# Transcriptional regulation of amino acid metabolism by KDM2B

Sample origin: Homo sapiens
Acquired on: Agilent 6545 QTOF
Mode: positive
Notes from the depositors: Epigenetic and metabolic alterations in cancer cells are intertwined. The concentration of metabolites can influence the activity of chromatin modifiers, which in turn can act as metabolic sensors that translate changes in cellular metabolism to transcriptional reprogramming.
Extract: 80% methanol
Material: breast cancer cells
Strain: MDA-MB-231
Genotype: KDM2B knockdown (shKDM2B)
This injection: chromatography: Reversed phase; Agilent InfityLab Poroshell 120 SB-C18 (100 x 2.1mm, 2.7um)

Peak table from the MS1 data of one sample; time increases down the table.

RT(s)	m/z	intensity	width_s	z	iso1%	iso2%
1087	479.3920	3.9e5	40	1	19	-
1087	548.3852	3.6e5	15	1	34	-
1087	504.4440	3.3e5	39	-	-	-
1087	286.2729	1.5e5	5	-	-	-
1088	332.3305	3.5e5	15	-	-	-
1088	628.1935	3.2e5	5	1	52	38
1088	117.1022	2.0e5	18	-	-	-
1088	269.2465	1.7e5	4	-	-	-
1089	116.0705	7.8e5	4	-	-	-
1089	86.0968	5.4e5	247	-	-	-
1089	587.5475	3.3e5	33	-	-	-
1090	628.4994	1.0e6	6	1	38	8
1090	477.4146	3.5e5	47	-	-	-
1090	734.6316	2.4e5	41	-	-	-
1090	315.3073	1.5e5	39	-	-	-
1090	902.8182	5.0e5	69	-	-	-
1090	638.6547	3.4e5	36	-	-	-
1090	349.2584	3.1e5	16	1	19	-
1090	760.5823	2.9e5	57	-	-	-
1090	716.5508	2.1e5	8	1	31	-
1090	639.5377	1.7e5	62	-	-	-
1091	611.6280	5.1e5	32	-	-	-
1091	354.3351	3.7e5	6	-	-	-
1091	709.5975	3.1e5	25	-	-	-
1092	269.2576	1.5e5	15	-	-	-
1093	344.2246	5.9e5	27	-	-	-
1093	472.4536	3.9e5	75	-	-	-
1094	615.4547	2.6e5	8	2	58	-
1094	318.2994	3.5e5	5	-	-	-
1094	205.1614	1.6e5	58	-	-	-
1094	323.2551	1.5e5	6	-	-	-
1095	589.5586	4.2e5	92	-	-	-
1095	256.2627	2.6e5	21	-	-	-
1095	593.4403	2.5e5	8	2	73	-
1095	571.4277	2.4e5	6	2	56	-
1095	637.4677	1.8e5	8	2	81	-
1095	549.9164	1.6e5	10	-	-	-
1095	659.4811	1.6e5	8	2	77	-
1095	461.3616	1.5e5	30	1	30	-
1095	108.0808	1.5e5	201	-	-	-
1096	331.2472	1.2e6	15	-	-	-
1097	388.3407	1.7e5	11	-	-	-
1098	505.3889	1.7e5	8	-	-	-
1098	412.2505	1.7e5	7	-	-	-
1099	403.2493	8.2e5	8	1	25	29
1099	371.2230	3.2e5	7	1	22	22
1099	482.3230	2.2e5	4	-	-	-
1099	369.2303	2.2e5	9	-	-	-
1099	414.2505	2.1e5	8	1	31	40
1099	549.4156	2.1e5	8	-	-	-
1099	489.3115	2.1e5	6	1	26	-
1099	459.3017	1.8e5	6	1	34	-
1100	355.2511	5.9e5	8	1	24	-
1100	401.3399	5.1e5	6	1	33	-
1100	632.5615	1.6e5	13	1	57	-
1101	387.2773	3.5e5	6	-	-	-
1101	522.4356	2.4e5	34	-	-	-
1101	315.2886	1.9e5	5	-	-	-
1101	297.2783	4.5e5	6	1	22	-
1103	270.2780	4.1e5	5	-	-	-
1103	328.3203	2.4e5	6	-	-	-
1103	658.5239	2.0e5	15	-	-	-
1104	283.2623	1.2e6	6	1	20	-
1104	300.2883	3.6e5	6	1	22	-
1104	405.2987	2.3e5	13	-	-	-
1104	387.3643	1.9e5	8	-	-	-
1107	162.0054	1.9e5	156	-	-	-
1108	308.2935	3.4e5	6	1	20	-
1108	144.9805	2.5e5	29	-	-	-
1110	588.5553	8.6e5	94	-	-	-
1111	190.0383	2.4e5	31	-	-	-
1111	278.9691	2.1e5	26	-	-	-
1112	177.0065	8.7e5	33	-	-	-
1112	138.9830	2.9e5	24	1	15	-
1112	209.0326	1.8e5	31	-	-	-
1113	246.9428	2.1e5	25	-	-	-
1113	84.9601	9.7e5	39	-	-	-
1113	103.0068	6.3e5	35	-	-	-
1113	374.3257	2.9e5	8	-	-	-
1113	83.0608	1.7e5	31	-	-	-
1114	524.3694	2.8e5	10	1	40	-
1114	213.1843	2.3e5	12	-	-	-
1115	199.0107	5.9e5	197	-	-	-
1116	168.9799	8.0e5	205	1	6	-
1116	153.0047	6.2e5	45	-	-	-
1116	94.0654	2.9e5	215	-	-	-
1117	125.9861	6.1e5	33	-	-	-
1118	177.9802	7.2e5	294	-	-	-
1119	201.0058	2.8e5	187	-	-	-
1119	279.1578	1.5e5	29	-	-	-
1121	130.9872	4.2e5	222	-	-	-
1122	120.9792	1.1e6	196	-	-	-
1122	121.9871	3.6e5	210	-	-	-
1122	262.9156	2.1e5	46	-	-	-
1122	167.9823	1.5e5	39	-	-	-
1122	195.0175	1.5e5	77	-	-	-
1123	294.9419	2.0e5	38	-	-	-
1124	172.9784	9.1e5	30	-	-	-
1125	112.9998	2.0e5	54	-	-	-
1126	123.9825	1.5e5	185	-	-	-
1127	174.9752	5.2e5	29	-	-	-
1129	131.9611	3.2e5	102	-	-	-
1129	91.0563	5.5e5	63	-	-	-
1132	131.1541	5.1e5	25	-	-	-
1133	141.0498	2.5e5	30	-	-	-
1133	171.9787	3.4e5	33	-	-	-
1134	128.9794	3.0e5	28	-	-	-
1134	143.1540	2.8e5	28	-	-	-
1136	126.9812	5.7e5	30	-	-	-
1136	161.9976	1.8e5	12	-	-	-
1137	114.0662	2.8e5	67	-	-	-
1138	98.9844	1.4e6	75	-	-	-
1140	191.1538	7.6e5	35	-	-	-
1140	398.8770	1.6e5	13	-	-	-
1143	192.0077	8.5e5	44	-	-	-
1143	205.9871	7.0e5	60	-	-	-
1143	177.1381	4.7e5	35	-	-	-
1143	139.0542	4.4e5	35	-	-	-
1143	128.1069	3.5e5	12	-	-	-
1144	152.0081	1.6e5	79	-	-	-
1147	123.0551	1.5e6	245	-	-	-
1147	136.0614	3.9e5	94	-	-	-
1147	153.0334	2.9e5	45	-	-	-
1149	160.9898	5.8e5	51	-	-	-
1149	592.9403	3.3e5	45	1	16	-
1149	145.1696	1.9e5	35	-	-	-
1149	608.9337	1.7e5	45	-	-	-
1152	125.0386	6.0e5	77	-	-	-
1152	182.0232	1.1e6	34	-	-	-
1156	232.1803	6.1e5	38	1	16	-
1156	295.9270	2.2e5	47	-	-	-
1158	114.0662	3.4e5	295	-	-	-
1170	606.9178	1.8e5	93	1	19	-
1171	294.9190	6.6e5	52	-	-	-
1171	465.3766	1.5e5	91	-	-	-
1172	187.9706	1.5e5	63	-	-	-
1175	181.0281	3.1e5	29	-	-	-
1175	128.1068	3.4e5	25	-	-	-
1177	194.0069	5.6e5	59	-	-	-
1177	149.9969	4.5e5	54	-	-	-
1177	119.9867	2.7e5	79	-	-	-
1178	185.9734	4.9e5	75	-	-	-
1182	172.0322	3.7e5	67	-	-	-
1184	171.0329	4.2e5	20	-	-	-
1185	309.9058	1.8e5	64	-	-	-
1186	197.0058	3.7e5	55	-	-	-
1193	145.9896	2.5e5	98	-	-	-
1194	205.0027	3.9e5	144	-	-	-
1201	168.0075	4.2e5	60	-	-	-
1203	136.0211	3.1e5	8	-	-	-
1205	161.9810	7.4e5	123	-	-	-
1205	100.1123	4.2e5	13	-	-	-
1205	308.8977	2.7e5	80	-	-	-
1207	91.0392	2.1e5	42	-	-	-
1210	280.9034	2.4e5	91	-	-	-
1217	179.9912	1.9e5	91	-	-	-
1219	113.0346	1.5e5	134	-	-	-
1255	184.9849	3.6e5	247	-	-	-
1271	128.9506	1.5e5	215	-	-	-
1283	182.9843	1.5e5	239	-	-	-
1303	190.9869	2.0e5	230	-	-	-
1327	436.4329	1.9e5	231	-	-	-
1407	173.0285	7.9e5	7	-	-	-
1439	114.0662	2.3e5	5	-	-	-
1476	136.9892	3.9e5	42	-	-	-
1479	136.9527	3.4e5	9	-	-	-
1486	114.0914	2.5e5	9	-	-	-
1510	136.9892	3.6e5	12	-	-	-
1511	136.9527	3.3e5	7	-	-	-
1519	114.0550	2.4e5	17	-	-	-
1526	136.9892	3.5e5	12	-	-	-
1527	114.0663	2.3e5	7	-	-	-
1544	114.0662	2.3e5	11	-	-	-
1551	114.0550	2.2e5	12	-	-	-
1570	136.9892	3.5e5	48	-	-	-
1570	114.0550	2.3e5	7	-	-	-
1586	114.0914	2.3e5	16	-	-	-
1589	114.0550	2.3e5	5	-	-	-
1599	136.9892	3.5e5	87	-	-	-
1600	136.9527	3.2e5	4	-	-	-
1612	114.0914	2.2e5	7	-	-	-
1618	114.0550	2.2e5	5	-	-	-
1622	114.0914	2.1e5	5	-	-	-
1651	114.0914	2.1e5	7	-	-	-
1664	114.0914	2.2e5	11	-	-	-
1681	114.0914	2.3e5	14	-	-	-
1699	136.9892	3.5e5	42	-	-	-
1708	99.0443	1.9e5	6	-	-	-
1714	114.0914	2.6e5	17	-	-	-
1729	114.0550	2.2e5	7	-	-	-
1746	114.0914	2.3e5	53	-	-	-
1790	114.0914	2.1e5	8	-	-	-
